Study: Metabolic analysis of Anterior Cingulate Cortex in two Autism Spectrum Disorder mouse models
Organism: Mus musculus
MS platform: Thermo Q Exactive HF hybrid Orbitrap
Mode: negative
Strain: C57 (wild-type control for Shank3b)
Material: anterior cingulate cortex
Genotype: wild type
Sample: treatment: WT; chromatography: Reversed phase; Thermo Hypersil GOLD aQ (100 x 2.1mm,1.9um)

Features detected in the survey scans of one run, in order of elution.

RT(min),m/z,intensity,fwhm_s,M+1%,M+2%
14.69,280.8689,7.3e5,3,-,-
14.69,592.3274,7.1e5,5,-,-
14.69,455.1946,6.2e5,3,-,-
14.69,359.1662,3.8e5,3,-,-
14.70,461.2920,9.5e5,4,-,-
14.70,526.2950,9.4e5,12,-,-
14.70,378.2193,8.7e5,6,-,-
14.70,645.4411,8.5e5,3,-,-
14.70,364.2038,7.6e5,4,-,-
14.70,341.2507,7.3e5,3,-,-
14.70,405.2119,6.7e5,5,-,-
14.70,414.1873,6.7e5,4,-,-
14.70,467.1218,6.1e5,3,-,-
14.70,499.2179,4.4e5,3,-,-
14.70,434.2070,3.6e5,4,-,-
14.70,115.0405,2.5e5,7,-,-
14.70,108.9967,1.1e6,7,-,-
14.70,498.1538,8.0e5,5,-,-
14.70,399.1705,7.1e5,4,-,-
14.70,623.4176,6.9e5,3,-,-
14.70,499.1524,5.3e5,3,-,-
14.70,200.9898,4.5e5,4,-,-
14.70,115.9437,4.4e5,7,-,-
14.70,425.2199,4.2e5,3,-,-
14.70,182.9792,4.2e5,4,-,-
14.70,131.9448,4.2e5,9,-,-
14.70,439.2364,3.4e5,3,-,-
14.70,167.0194,3.1e5,4,-,-
14.70,134.9931,2.8e5,4,-,-
14.70,117.9254,2.6e5,10,-,-
14.70,578.3114,2.5e5,4,-,-
14.70,181.0351,2.4e5,8,-,-
14.70,220.1794,2.2e5,7,-,-
14.70,448.2234,2.2e5,3,-,-
14.70,277.2183,2.2e5,3,-,-
14.70,101.9245,2.0e5,8,-,-
14.70,423.2616,1.7e5,3,-,-
14.70,487.2231,1.6e5,7,-,-
14.72,867.5973,9.5e5,16,29,-
14.72,638.3692,4.8e5,4,-,-
14.72,291.2343,4.6e5,3,-,-
14.72,578.3477,4.5e5,9,-,-
14.72,403.1961,4.2e5,3,-,-
14.72,409.2453,4.0e5,3,-,-
14.72,846.6248,3.2e5,8,-,-
14.72,420.2302,2.5e5,4,-,-
14.72,544.2673,2.4e5,4,-,-
14.72,228.2058,1.7e5,6,-,-
14.73,347.2436,1.2e6,12,17,-
14.73,589.4335,7.3e5,5,-,-
14.73,652.3847,6.0e5,5,-,-
14.73,548.4075,3.3e5,9,-,-
14.73,592.3633,3.2e5,7,-,-
14.73,292.2294,2.8e5,4,-,-
14.73,639.2248,2.5e5,5,-,-
14.73,201.9581,1.4e5,5,-,-
14.75,557.3372,9.9e5,5,29,-
14.75,608.3587,7.0e5,7,36,-
14.75,115.9236,5.6e5,8,-,-
14.75,437.2922,5.1e5,6,-,-
14.75,338.2705,4.8e5,6,-,-
14.75,651.4501,4.0e5,4,-,-
14.75,726.4220,3.1e5,4,-,-
14.75,346.2478,2.9e5,8,-,-
14.75,358.2434,2.3e5,6,-,-
14.75,311.2596,2.0e5,6,-,-
14.75,455.2521,1.8e5,4,-,-
14.75,740.4377,1.7e5,4,-,-
14.75,195.0270,1.6e5,7,-,-
14.75,564.3320,1.5e5,6,-,-
14.76,355.3225,9.1e5,6,24,-
14.76,604.3635,8.4e5,7,29,-
14.76,594.3429,7.2e5,7,30,-
14.76,601.3641,5.7e5,5,-,-
14.76,313.2215,3.5e5,4,-,-
14.76,645.3903,2.8e5,5,-,-
14.76,596.3578,2.2e5,5,-,-
14.76,171.1396,2.1e5,8,-,-
14.76,176.0597,2.0e5,7,-,-
14.76,238.9697,1.7e5,7,-,-
14.76,272.2322,1.5e5,6,-,-
14.78,435.2529,1.1e6,6,22,-
14.78,636.3509,7.2e5,5,30,-
14.78,824.5834,6.8e5,4,48,-
14.78,762.5677,5.2e5,4,-,-
14.78,559.3055,4.2e5,5,-,-
14.78,491.2405,4.0e5,4,-,-
14.78,141.9290,3.2e5,10,-,-
14.78,904.5708,3.0e5,4,-,-
14.78,177.0559,2.4e5,8,-,-
14.78,431.2193,2.4e5,5,-,-
14.78,730.3107,2.3e5,4,-,-
14.78,145.0298,2.1e5,8,-,-
14.78,115.9248,2.1e5,5,-,-
14.78,152.0196,2.1e5,8,-,-
14.78,152.9963,2.0e5,5,-,-
14.78,323.2601,2.0e5,5,-,-
14.78,162.0441,2.0e5,5,-,-
14.78,176.0204,1.9e5,8,-,-
14.78,265.0306,1.8e5,5,-,-
14.78,175.0209,1.8e5,5,-,-
14.78,177.0166,1.8e5,7,-,-
14.78,689.4169,1.6e5,4,-,-
14.80,1049.6820,1.2e6,5,55,-
14.80,626.2784,9.4e5,7,33,-
14.80,138.5874,9.1e5,5,-,-
14.80,530.3025,8.0e5,5,29,-
14.80,554.1098,5.2e5,5,-,-
14.80,494.3267,4.7e5,5,-,-
14.80,554.5723,4.4e5,5,-,-
14.80,161.9361,4.4e5,10,-,-
14.80,421.1369,4.3e5,4,-,-
14.80,536.3006,4.2e5,4,-,-
14.80,431.1551,4.2e5,5,-,-
14.80,130.0177,3.9e5,8,-,-
14.80,138.5906,3.6e5,6,-,-
14.80,731.3100,3.2e5,4,-,-
14.80,307.0427,3.1e5,7,-,-
14.80,375.2369,3.1e5,5,-,-
14.80,585.3062,2.6e5,4,-,-
14.80,664.4216,2.5e5,7,-,-
14.80,391.2268,2.5e5,4,-,-
14.80,138.8383,2.5e5,5,-,-
14.80,233.0432,2.4e5,6,-,-
14.80,430.1590,2.3e5,4,-,-
14.80,174.0246,2.0e5,8,-,-
14.80,287.2227,2.0e5,4,-,-
14.80,395.0858,1.6e5,6,-,-
14.80,194.0308,1.5e5,8,-,-
14.80,165.0359,1.3e5,4,-,-
14.80,138.8416,1.2e5,4,-,-
14.81,816.5780,1.1e6,18,59,26
14.81,343.1412,9.4e5,5,-,-
14.81,204.9429,6.0e5,11,-,-
14.81,435.1345,5.2e5,4,-,-
14.81,352.2865,5.2e5,4,-,-
14.81,305.0493,4.1e5,9,-,-
14.81,444.2439,4.0e5,5,-,-
14.81,131.0140,4.0e5,9,-,-
14.81,973.6288,3.8e5,4,-,-
14.81,445.2412,3.5e5,4,-,-
14.81,488.2514,3.1e5,5,-,-
14.81,163.0403,2.8e5,9,-,-
14.81,203.9464,2.7e5,8,-,-
14.81,325.2755,2.6e5,4,-,-
14.81,135.8952,2.1e5,8,-,-
14.81,423.3491,2.1e5,6,-,-
14.81,374.2402,2.0e5,4,-,-
14.81,149.0246,1.9e5,5,-,-
14.81,462.2555,1.8e5,4,-,-
14.81,235.0398,1.8e5,6,-,-
14.81,243.9585,1.7e5,6,-,-
14.81,911.6169,1.3e5,7,-,-
14.83,114.9345,4.0e5,9,-,-
14.83,696.4106,3.3e5,7,-,-
14.84,800.5830,7.0e5,4,-,-
14.84,851.5964,2.5e5,8,-,-
14.84,151.0203,2.4e5,9,-,-
14.84,832.5710,2.0e5,4,-,-
14.84,269.2489,5.3e5,4,-,-
14.84,678.3997,3.5e5,3,-,-
14.86,641.4649,1.2e6,5,51,-
14.86,362.2620,1.0e6,6,-,-
14.86,319.2474,5.6e5,6,-,-
14.86,552.3319,4.6e5,4,-,-
14.86,887.5590,3.7e5,6,-,-
14.87,583.4723,8.7e5,4,-,-
14.87,882.6249,8.2e5,4,60,-
14.87,375.2737,7.2e5,6,-,-
14.87,1062.8117,6.5e5,6,74,-
14.87,411.2743,6.2e5,6,-,-
14.87,129.0562,4.2e5,4,-,-
14.87,105.0175,4.0e5,7,-,-
14.88,823.6335,8.7e5,4,-,-
14.88,389.2506,7.2e5,4,-,-
14.88,223.0289,5.4e5,21,-,-
14.88,634.3736,2.9e5,11,-,-
14.89,628.4142,1.0e6,5,-,-
14.89,629.4142,9.0e5,5,-,-
14.89,433.1926,7.6e5,8,-,-
14.89,351.2210,7.0e5,5,-,-
14.89,432.2629,4.4e5,4,-,-
14.89,604.3637,3.9e5,3,-,-
14.89,172.9534,2.9e5,2,-,-
14.89,627.4150,8.9e5,6,-,-
14.89,433.3331,7.7e5,2,-,-
14.89,252.4118,6.8e5,6,-,-
14.89,388.2545,5.5e5,5,-,-
14.89,114.1710,3.0e5,5,-,-
14.89,147.8632,2.8e5,4,-,-
14.90,542.4666,7.4e5,6,-,-
14.90,727.4507,5.4e5,3,-,-
14.90,826.5986,5.3e5,4,-,-
14.90,487.1686,4.9e5,12,-,-
14.90,1012.7962,3.7e5,7,-,-
14.91,190.0754,5.3e5,3,-,-
14.91,593.4103,3.7e5,3,-,-
14.92,556.3188,5.2e5,4,-,-
14.93,596.3583,9.7e5,4,30,-
14.93,566.3474,9.7e5,6,-,-
